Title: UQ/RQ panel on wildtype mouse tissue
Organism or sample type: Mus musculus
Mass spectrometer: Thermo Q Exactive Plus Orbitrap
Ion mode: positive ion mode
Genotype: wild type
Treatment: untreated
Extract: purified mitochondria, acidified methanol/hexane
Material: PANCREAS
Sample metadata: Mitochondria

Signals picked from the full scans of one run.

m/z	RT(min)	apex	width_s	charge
867.552	3.17	3.3e4	33	-
874.724	3.18	6.5e4	14	-
918.543	3.18	6.0e4	29	-
776.564	3.19	7.5e4	4	-
828.557	3.20	5.4e4	10	-
772.596	3.20	5.0e4	16	-
901.535	3.20	4.6e4	17	-
893.474	3.20	3.8e4	12	-
826.577	3.21	6.0e4	20	-
823.549	3.21	3.7e4	28	-
846.540	3.21	3.3e4	6	-
733.585	3.22	5.3e4	9	-
912.549	3.22	4.7e4	9	-
882.512	3.22	4.0e4	9	-
879.526	3.22	3.8e4	23	-
773.532	3.22	3.2e4	10	-
886.558	3.24	5.2e4	8	-
831.559	3.24	3.3e4	19	-
807.571	3.25	7.8e4	40	-
912.566	3.25	3.9e4	5	-
802.541	3.26	4.6e4	3	1
800.549	3.27	3.9e4	27	-
819.586	3.28	4.3e4	30	-
941.488	3.29	4.5e4	40	-
892.488	3.30	4.3e4	5	-
893.471	3.30	3.7e4	18	-
886.544	3.31	6.1e4	17	-
824.629	3.31	4.7e4	4	-
843.559	3.31	3.2e4	11	-
861.503	3.32	7.9e4	50	-
891.465	3.33	4.2e4	5	-
873.558	3.33	3.3e4	34	-
878.535	3.35	6.3e4	12	-
912.548	3.35	4.0e4	11	-
872.561	3.36	5.8e4	36	-
851.555	3.36	5.1e4	7	-
907.520	3.36	4.7e4	27	-
901.537	3.36	3.4e4	10	-
818.580	3.38	7.2e4	9	-
828.548	3.39	4.4e4	12	-
875.487	3.40	9.1e4	59	-
881.502	3.42	8.1e4	58	-
928.584	3.42	3.1e4	5	-
817.557	3.46	4.3e4	20	-
799.550	3.49	4.3e4	8	-
926.527	3.49	3.9e4	4	-
882.513	3.49	3.5e4	13	-
781.057	3.49	3.2e4	2	-
758.221	3.52	7.2e4	65	-
864.550	3.52	4.5e4	15	-
772.528	3.52	3.9e4	12	-
891.470	3.53	3.7e4	24	-
862.525	3.54	9.2e4	55	-
851.557	3.54	4.8e4	5	-
772.598	3.54	4.8e4	21	-
911.559	3.54	5.4e4	9	-
843.566	3.54	3.0e4	5	-
836.212	3.55	4.8e4	23	-
776.578	3.56	7.9e4	4	-
892.506	3.56	4.5e4	5	-
901.533	3.58	3.8e4	11	-
931.516	3.58	3.5e4	16	-
818.600	3.59	8.4e4	13	-
845.537	3.59	5.0e4	8	-
912.549	3.59	4.1e4	18	-
843.558	3.59	3.3e4	7	-
918.539	3.60	5.1e4	9	-
851.549	3.60	4.3e4	4	-
771.589	3.60	3.7e4	6	-
908.528	3.61	3.2e4	8	-
863.520	3.62	5.7e4	20	-
864.536	3.63	4.0e4	4	-
865.561	3.63	3.1e4	14	-
886.551	3.67	7.0e4	27	-
804.565	3.67	6.3e4	27	-
772.523	3.67	3.4e4	8	-
820.568	3.68	4.9e4	9	-
903.588	3.71	6.7e4	31	-
907.519	3.71	4.4e4	19	1
845.530	3.71	4.1e4	4	-
817.556	3.71	4.0e4	11	-
878.552	3.72	5.5e4	16	-
804.557	3.72	5.3e4	5	-
864.549	3.72	4.0e4	11	-
893.474	3.72	3.3e4	14	-
826.588	3.73	4.6e4	10	-
882.514	3.73	4.0e4	8	-
901.550	3.73	3.2e4	4	-
824.615	3.77	4.2e4	7	-
687.201	3.77	3.3e4	58	-
851.548	3.79	3.6e4	6	-
852.543	3.79	3.3e4	14	-
842.578	3.80	1.0e5	57	-
928.585	3.80	3.6e4	8	-
800.546	3.80	3.2e4	9	-
626.523	3.81	8.3e4	104	-
845.543	3.81	3.9e4	6	-
918.541	3.82	5.2e4	14	-
886.547	3.82	4.2e4	5	-
771.581	3.84	3.8e4	3	-
655.565	3.85	7.8e4	67	1
600.513	3.85	7.1e4	54	-
863.534	3.85	4.7e4	4	-
849.548	3.85	3.4e4	6	-
816.682	3.86	8.8e4	13	-
844.545	3.86	4.4e4	3	-
795.575	3.86	4.2e4	17	-
797.082	3.86	4.1e4	8	-
877.558	3.87	1.1e5	66	-
767.549	3.87	7.0e4	39	-
903.573	3.87	6.8e4	10	-
822.556	3.87	5.8e4	4	-
688.507	3.87	4.9e4	6	-
777.566	3.88	5.0e4	59	-
827.576	3.89	5.8e4	16	-
834.247	3.89	3.6e4	59	-
722.591	3.90	5.5e4	5	-
804.572	3.91	8.7e4	11	-
848.561	3.91	7.7e4	58	-
735.784	3.91	7.1e4	9	-
861.614	3.92	9.8e4	12	-
742.571	3.92	8.4e4	5	-
675.559	3.92	7.4e4	2	-
761.122	3.92	5.0e4	14	-
950.759	3.92	4.8e4	5	-
735.302	3.93	9.5e4	15	-
824.617	3.94	1.1e5	5	-
810.912	3.94	1.1e5	10	-
864.642	3.94	9.7e4	10	-
886.749	3.94	9.5e4	10	-
863.633	3.94	7.5e4	14	-
761.958	3.94	6.8e4	11	-
800.619	3.94	6.7e4	11	-
644.494	3.94	6.5e4	5	-
901.562	3.94	5.6e4	14	-
703.547	3.94	4.7e4	14	-
761.212	3.95	1.1e5	14	-
738.586	3.96	1.0e5	5	-
825.615	3.97	5.5e4	15	-
842.564	3.98	6.1e4	5	-
820.604	3.99	9.4e4	15	-
802.624	3.99	8.4e4	6	-
719.571	3.99	7.6e4	10	-
872.720	3.99	6.1e4	12	-
884.749	4.00	1.0e5	12	1
704.552	4.00	8.2e4	11	-
898.728	4.00	8.1e4	12	-
858.727	4.00	8.0e4	11	1
822.625	4.00	6.1e4	11	-
751.571	4.00	6.0e4	5	-
914.757	4.00	8.5e4	10	-
976.774	4.00	7.0e4	15	1
950.758	4.00	6.4e4	5	-
940.770	4.00	5.9e4	9	-
777.563	4.02	7.2e4	6	-
865.643	4.02	6.2e4	10	-
803.632	4.02	4.9e4	3	-
614.484	4.02	4.2e4	5	-
876.730	4.02	4.9e4	5	-
723.511	4.03	5.6e4	5	-
854.586	4.03	4.1e4	4	-
795.586	4.03	3.9e4	14	-
753.543	4.04	5.8e4	8	-
705.555	4.04	4.0e4	7	-
773.622	4.04	3.4e4	6	-
724.526	4.04	3.2e4	4	-
739.511	4.05	8.8e4	6	-
824.618	4.05	8.5e4	9	-
804.591	4.05	7.1e4	7	-
689.512	4.05	5.3e4	5	-
665.472	4.05	5.1e4	7	-
610.622	4.05	4.3e4	2	-
842.581	4.05	4.2e4	4	-
714.527	4.05	4.0e4	3	-
686.199	4.05	3.8e4	10	-
866.680	4.06	5.8e4	6	-
740.526	4.06	5.3e4	6	-
700.545	4.06	4.5e4	4	-
779.568	4.06	3.5e4	4	-
702.540	4.07	8.2e4	22	-
603.449	4.07	5.1e4	5	-
686.395	4.07	4.3e4	3	-
625.391	4.07	3.2e4	10	-
714.515	4.08	5.6e4	3	1
642.363	4.08	5.0e4	5	-
604.389	4.08	3.1e4	5	-
723.522	4.09	6.2e4	13	-
635.979	4.09	4.4e4	6	-
636.468	4.09	3.9e4	5	-
682.503	4.09	3.2e4	4	-
798.552	4.10	8.3e4	4	-
635.990	4.10	5.5e4	11	-
607.461	4.10	4.2e4	7	-
688.520	4.11	9.6e4	27	-
694.527	4.11	5.8e4	5	-
854.600	4.11	4.2e4	9	1
884.737	4.11	3.7e4	2	-
635.476	4.12	9.7e4	4	-
600.471	4.12	9.4e4	24	-
601.455	4.12	6.5e4	8	-
